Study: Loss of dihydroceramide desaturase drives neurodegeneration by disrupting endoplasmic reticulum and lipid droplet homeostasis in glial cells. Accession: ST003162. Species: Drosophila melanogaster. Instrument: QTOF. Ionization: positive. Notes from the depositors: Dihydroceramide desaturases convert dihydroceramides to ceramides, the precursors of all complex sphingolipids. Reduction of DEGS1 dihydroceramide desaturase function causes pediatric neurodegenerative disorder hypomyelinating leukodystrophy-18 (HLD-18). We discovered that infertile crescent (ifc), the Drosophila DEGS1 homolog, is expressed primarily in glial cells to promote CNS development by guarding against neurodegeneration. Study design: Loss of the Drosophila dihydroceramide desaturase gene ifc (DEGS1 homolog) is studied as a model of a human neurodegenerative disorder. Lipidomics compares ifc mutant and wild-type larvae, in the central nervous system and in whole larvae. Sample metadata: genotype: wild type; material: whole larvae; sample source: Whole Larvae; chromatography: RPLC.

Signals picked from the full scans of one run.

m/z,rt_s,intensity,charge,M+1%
434.848,53,1.4e3,-,-
962.739,54,1.3e3,-,-
748.826,54,4.6e3,-,-
726.844,54,3.4e3,-,-
343.258,54,2.3e3,-,-
341.226,54,1.7e3,-,-
418.081,54,1.4e3,-,-
368.260,55,3.1e3,-,-
85.076,55,2.5e3,-,-
1100.754,55,1.8e3,-,-
317.241,55,1.3e3,-,-
142.118,55,2.2e3,-,-
439.213,56,2.6e3,-,-
100.112,56,4.7e3,-,-
528.899,56,3.5e3,-,-
266.244,56,3.1e3,-,-
225.209,56,2.4e3,-,-
437.098,56,2.0e3,-,-
397.379,56,1.9e3,-,-
105.954,57,6.4e3,-,-
436.093,57,1.5e3,-,-
550.880,57,8.4e3,-,-
395.256,57,3.6e3,-,-
85.910,57,1.9e3,-,-
412.866,58,2.0e3,-,-
490.337,58,1.4e3,-,-
504.353,59,1.9e3,-,-
153.139,59,1.6e3,-,-
240.229,59,1.5e3,-,-
354.245,59,2.1e3,-,-
214.920,59,1.8e3,-,-
610.811,60,1.5e3,-,-
1262.282,61,5.4e3,-,-
984.716,61,5.1e3,3,100
1262.643,62,6.4e3,-,-
1386.906,62,5.3e3,-,-
1260.825,62,9.2e3,-,-
1386.309,62,9.0e3,-,-
984.841,62,8.1e3,1,63
1053.900,62,7.8e3,-,-
1260.190,62,7.6e3,-,-
983.774,62,7.2e3,1,74
922.164,62,7.1e3,-,-
1137.433,62,6.2e3,-,-
1137.355,62,6.2e3,-,-
1262.552,62,5.9e3,-,-
1262.460,62,5.8e3,-,-
985.711,62,5.1e3,-,-
1262.734,62,4.8e3,-,-
1540.568,62,4.7e3,-,-
983.836,62,4.6e3,-,-
1155.508,62,4.2e3,-,-
1262.827,62,3.9e3,-,-
922.351,62,3.9e3,-,-
1155.673,62,3.8e3,-,-
985.976,62,3.6e3,-,-
1262.916,62,3.4e3,-,-
867.979,62,3.3e3,-,-
1240.547,62,3.1e3,-,-
1240.636,62,3.0e3,-,-
1157.424,62,2.8e3,-,-
1388.408,62,2.7e3,-,-
1055.545,62,2.4e3,-,-
1247.366,62,2.4e3,-,-
924.229,62,2.4e3,-,-
1247.094,62,2.3e3,-,-
1155.258,62,2.3e3,-,-
1371.801,62,2.1e3,-,-
1404.000,62,2.0e3,-,-
1134.584,63,9.1e3,-,-
922.100,63,9.0e3,-,-
1054.905,63,8.8e3,1,52
1134.664,63,8.7e3,1,37
1055.044,63,8.4e3,1,77
983.378,63,8.1e3,3,98
1136.128,63,7.8e3,1,84
1134.513,63,7.6e3,-,-
1260.916,63,7.3e3,-,-
1054.975,63,7.2e3,1,67
1134.816,63,7.0e3,1,86
1055.117,63,6.7e3,1,97
1053.970,63,6.2e3,-,-
922.287,63,6.2e3,-,-
1137.587,63,6.1e3,1,58
1134.970,63,6.0e3,-,-
1134.894,63,5.9e3,-,-
1262.373,63,5.8e3,-,-
1261.019,63,5.4e3,-,-
1137.663,63,5.3e3,1,88
1230.466,63,4.8e3,-,-
1055.329,63,4.3e3,-,-
1229.052,63,4.3e3,-,-
1056.475,63,4.2e3,-,-
1056.544,63,4.1e3,-,-
1136.507,63,4.1e3,-,-
1540.231,63,4.0e3,-,-
1540.119,63,3.6e3,3,149
1232.300,63,3.5e3,-,-
1229.216,63,3.5e3,-,-
1135.046,63,3.4e3,-,-
1240.724,63,3.3e3,-,-
1388.510,63,3.0e3,-,-
867.804,63,2.9e3,-,-
1540.008,63,2.8e3,3,177
986.177,63,2.8e3,-,-
1342.596,63,2.7e3,-,-
1364.697,63,2.1e3,-,-
1135.894,63,8.0e3,-,-
1134.740,63,7.8e3,1,73
1053.401,63,7.5e3,2,99
983.243,63,7.4e3,3,134
1386.212,63,7.4e3,2,118
1055.187,63,7.1e3,1,78
1386.807,63,7.0e3,-,-
1055.258,63,6.7e3,1,99
1137.506,63,6.6e3,-,-
922.223,63,6.1e3,-,-
921.915,63,6.1e3,-,-
1134.359,63,5.7e3,-,-
1134.426,63,5.2e3,-,-
984.643,63,5.0e3,3,116
984.579,63,4.8e3,3,113
1055.402,63,4.7e3,2,97
1137.744,63,4.5e3,1,85
1137.817,63,4.4e3,1,103
1123.690,63,4.2e3,-,-
1056.617,63,4.2e3,2,67
983.175,63,3.9e3,-,-
1138.970,63,3.8e3,-,-
1262.190,63,3.4e3,-,-
1247.190,63,3.3e3,-,-
1388.805,63,3.3e3,-,-
867.920,63,3.3e3,-,-
1232.136,63,3.2e3,-,-
1228.885,63,3.2e3,-,-
1246.999,63,3.1e3,-,-
1342.511,63,3.0e3,-,-
1240.814,63,3.0e3,-,-
1262.006,63,2.8e3,1,100
1344.059,63,2.6e3,-,-
924.170,63,2.5e3,-,-
1371.703,63,2.4e3,-,-
1136.049,64,8.3e3,1,49
1135.971,64,8.1e3,1,38
1136.201,64,7.5e3,1,67
983.308,64,7.2e3,3,132
1056.332,64,6.2e3,-,-
984.712,64,5.9e3,-,-
1136.280,64,5.7e3,1,112
1386.110,64,5.6e3,-,-
1136.354,64,5.4e3,-,-
923.401,64,4.5e3,-,-
1155.588,64,4.3e3,-,-
1260.098,64,3.9e3,1,94
1387.008,64,3.8e3,-,-
1342.328,64,3.0e3,-,-
1342.417,64,3.0e3,-,-
1232.381,64,2.8e3,-,-
1136.436,64,4.5e3,-,-
1054.042,64,4.4e3,-,-
1123.789,64,4.3e3,-,-
1138.895,64,4.2e3,-,-
1030.049,64,4.2e3,-,-
1229.301,64,4.2e3,1,102
1053.329,64,4.1e3,-,-
1056.684,64,4.0e3,2,71
984.510,64,3.7e3,-,-
1017.053,64,3.7e3,-,-
1247.277,64,3.7e3,-,-
1155.425,64,3.7e3,-,-
1059.755,64,3.6e3,-,-
985.099,64,3.6e3,1,88
1021.536,64,3.4e3,-,-
1244.736,64,3.3e3,-,-
1138.360,64,3.3e3,1,93
1334.491,64,3.2e3,-,-
1231.886,64,3.1e3,3,126
1138.439,64,2.9e3,-,-
1021.624,64,2.9e3,-,-
1122.734,64,2.8e3,-,-
868.093,64,2.6e3,-,-
1328.065,65,9.8e3,-,-
1327.924,65,7.0e3,-,-
1059.455,65,6.5e3,-,-
1033.497,65,5.5e3,-,-
1033.052,65,5.2e3,3,144
1054.691,65,5.1e3,-,-
1165.055,65,4.9e3,-,-
1234.642,65,4.7e3,-,-
1010.163,65,4.7e3,-,-
1123.589,65,4.6e3,-,-
1232.051,65,4.2e3,1,74
1018.600,65,4.1e3,-,-
1179.287,65,3.9e3,-,-
1032.942,65,3.9e3,-,-
1229.132,65,3.8e3,-,-
1016.235,65,3.7e3,-,-
985.905,65,3.5e3,-,-
1018.691,65,3.5e3,-,-
1248.319,65,3.5e3,-,-
1138.126,65,3.4e3,-,-
1123.490,65,3.4e3,2,89
1233.307,65,3.3e3,3,148
1059.851,65,3.3e3,-,-
1119.860,65,3.2e3,-,-
1113.076,65,3.0e3,-,-
932.212,65,2.8e3,-,-
1123.389,65,2.6e3,2,116
1056.761,65,2.5e3,2,129
1018.891,65,2.5e3,-,-
1016.416,65,8.9e3,-,-
1110.581,65,8.6e3,2,88
1117.957,65,8.0e3,2,89
1161.934,65,7.8e3,2,204
1230.639,65,7.8e3,-,-
1162.809,65,7.4e3,-,-
1059.156,65,7.4e3,-,-
1059.354,65,7.1e3,-,-
1234.422,65,6.3e3,-,-
1230.536,65,5.9e3,-,-
1117.858,65,5.7e3,2,166
1057.547,65,5.1e3,-,-
1118.557,65,4.9e3,-,-
1164.932,65,4.6e3,2,73
1158.429,65,4.5e3,2,111
1107.579,65,4.4e3,-,-
1175.395,65,4.1e3,1,74
1120.160,65,4.0e3,-,-
1326.690,65,3.9e3,-,-
1179.173,65,3.9e3,-,-
1236.641,65,3.9e3,-,-
1033.609,65,3.9e3,-,-
1010.254,65,3.8e3,-,-
1200.254,65,3.7e3,-,-
1134.274,65,3.6e3,-,-
931.882,65,3.6e3,-,-
931.962,65,3.6e3,-,-
1018.416,65,3.6e3,-,-
1009.618,65,3.4e3,-,-
1018.237,65,3.3e3,-,-
1057.965,65,3.0e3,-,-
1248.208,65,2.9e3,-,-
1167.927,65,2.9e3,-,-
1167.807,65,2.7e3,-,-
1167.680,65,2.7e3,-,-
868.874,65,2.7e3,-,-
1234.309,66,9.4e3,-,-
1176.615,66,8.9e3,3,120
1016.870,66,7.3e3,-,-
1009.892,66,6.8e3,-,-
1158.680,66,6.5e3,-,-
1242.284,66,6.2e3,-,-
1230.973,66,6.0e3,-,-
1175.281,66,5.4e3,-,-
1107.980,66,5.4e3,-,-
1176.505,66,5.0e3,3,218
1264.609,66,4.9e3,-,-
1388.716,66,4.7e3,-,-
1327.781,66,4.6e3,-,-
1231.080,66,4.6e3,-,-
1325.942,66,4.2e3,2,110
1007.253,66,4.1e3,-,-
1059.653,66,4.0e3,-,-
1331.645,66,3.9e3,-,-
1158.307,66,3.9e3,2,166
1549.574,66,3.8e3,-,-
1118.656,66,3.8e3,-,-
1120.574,66,3.7e3,-,-
1200.124,66,3.7e3,-,-
932.049,66,3.7e3,-,-
1264.896,66,3.6e3,-,-
1007.346,66,3.5e3,-,-
1242.728,66,3.5e3,-,-
1179.502,66,3.5e3,-,-
1179.610,66,3.5e3,-,-
1549.407,66,3.4e3,-,-
1174.728,66,3.3e3,-,-
1331.779,66,3.3e3,-,-
1018.794,66,3.3e3,-,-
1387.974,66,3.3e3,2,140
925.905,66,3.2e3,-,-
1321.693,66,3.1e3,-,-
1120.681,66,3.1e3,-,-
1330.917,66,3.0e3,1,96
925.983,66,2.9e3,-,-
925.815,66,2.9e3,-,-
1159.180,66,2.8e3,-,-
1110.680,66,9.9e3,2,68
1328.504,66,9.8e3,-,-
1323.814,66,8.3e3,-,-
1107.779,66,7.2e3,-,-
1323.690,66,7.0e3,2,113
1009.801,66,6.9e3,-,-
1059.256,66,6.8e3,-,-
1230.868,66,6.4e3,-,-
1323.570,66,6.1e3,2,138
1010.075,66,5.8e3,-,-
1059.055,66,4.6e3,2,115
1388.352,66,4.6e3,-,-
1007.166,66,4.4e3,-,-
1326.561,66,4.2e3,2,89
1200.375,66,4.0e3,-,-
1231.202,66,3.9e3,-,-
1323.447,66,3.7e3,2,231
1331.059,66,3.7e3,-,-
1326.816,66,3.7e3,-,-
1179.394,66,3.6e3,-,-
1058.954,66,3.6e3,-,-
1120.055,66,3.6e3,-,-
1549.239,66,3.6e3,-,-
1112.981,66,3.5e3,-,-
1164.809,66,3.5e3,2,103
1236.422,66,3.5e3,-,-
923.230,66,3.2e3,-,-
1233.533,66,3.2e3,3,261
1030.161,66,3.2e3,-,-
1549.743,66,3.2e3,-,-
1155.341,66,3.0e3,-,-
1300.182,66,2.8e3,-,-
1388.902,66,2.7e3,-,-
1390.717,66,2.4e3,-,-
1530.656,67,9.4e3,-,-
1158.555,67,6.9e3,-,-
1009.983,67,6.5e3,-,-
1331.352,67,6.2e3,-,-
1388.223,67,5.8e3,-,-
1107.680,67,5.7e3,-,-
1324.329,67,5.5e3,-,-
1264.462,67,5.3e3,-,-
1174.949,67,5.3e3,-,-
1388.097,67,5.2e3,2,100
1114.297,67,4.9e3,-,-
1009.710,67,4.8e3,-,-
1165.180,67,4.7e3,-,-
1174.837,67,4.6e3,3,106
1328.923,67,4.3e3,-,-
1018.507,67,4.3e3,-,-
1111.280,67,4.1e3,-,-
1120.460,67,4.0e3,-,-
1387.038,67,4.0e3,-,-
1387.215,67,4.0e3,-,-
1161.806,67,3.9e3,-,-
1531.327,67,3.9e3,-,-
1386.086,67,3.8e3,1,81
1018.329,67,3.7e3,-,-
1108.178,67,3.6e3,-,-
1321.818,67,3.5e3,-,-
1117.753,67,3.3e3,1,85
1114.009,67,3.2e3,-,-
1007.072,67,3.1e3,-,-
1030.273,67,3.1e3,-,-
1327.197,67,3.0e3,-,-
1245.076,67,3.0e3,-,-
932.132,67,2.9e3,-,-
1236.305,67,2.9e3,-,-
1178.948,67,2.9e3,-,-
1327.335,67,2.8e3,-,-
1334.342,67,2.8e3,-,-
1111.381,67,2.8e3,-,-
1247.377,67,2.7e3,-,-
1327.632,67,2.6e3,-,-
1017.144,67,2.5e3,-,-
1033.275,67,8.3e3,-,-
1033.164,67,7.5e3,-,-
1530.323,67,7.5e3,2,106
1183.988,67,7.3e3,2,142
1530.989,67,6.8e3,-,-
1016.960,67,5.9e3,-,-
1185.478,67,5.7e3,1,63
1242.060,67,5.5e3,3,137
1114.444,67,5.5e3,-,-
1185.051,67,5.5e3,-,-
1331.201,67,5.3e3,1,67
1175.062,67,5.2e3,-,-
1233.754,67,5.0e3,1,65
1110.481,67,4.8e3,2,197
1386.873,67,4.8e3,-,-
1114.159,67,4.6e3,-,-
1379.216,67,4.4e3,3,366
1159.058,67,4.3e3,-,-
1052.658,67,4.2e3,-,-
1057.655,67,4.2e3,-,-
1179.062,67,4.1e3,-,-
1100.417,67,3.9e3,-,-
1029.940,67,3.9e3,-,-
1184.884,67,3.9e3,-,-
1236.540,67,3.5e3,-,-
1467.207,67,3.3e3,-,-
1385.892,67,3.3e3,-,-
1106.945,67,3.1e3,-,-
1390.600,67,3.0e3,-,-
1200.503,67,2.9e3,-,-
1018.056,67,2.6e3,-,-
1382.221,68,9.4e3,3,198
1182.474,68,7.3e3,1,68
1185.619,68,6.2e3,1,65
1052.769,68,6.1e3,-,-
1175.310,68,5.8e3,1,52
1107.886,68,5.7e3,-,-
1185.334,68,5.6e3,1,83
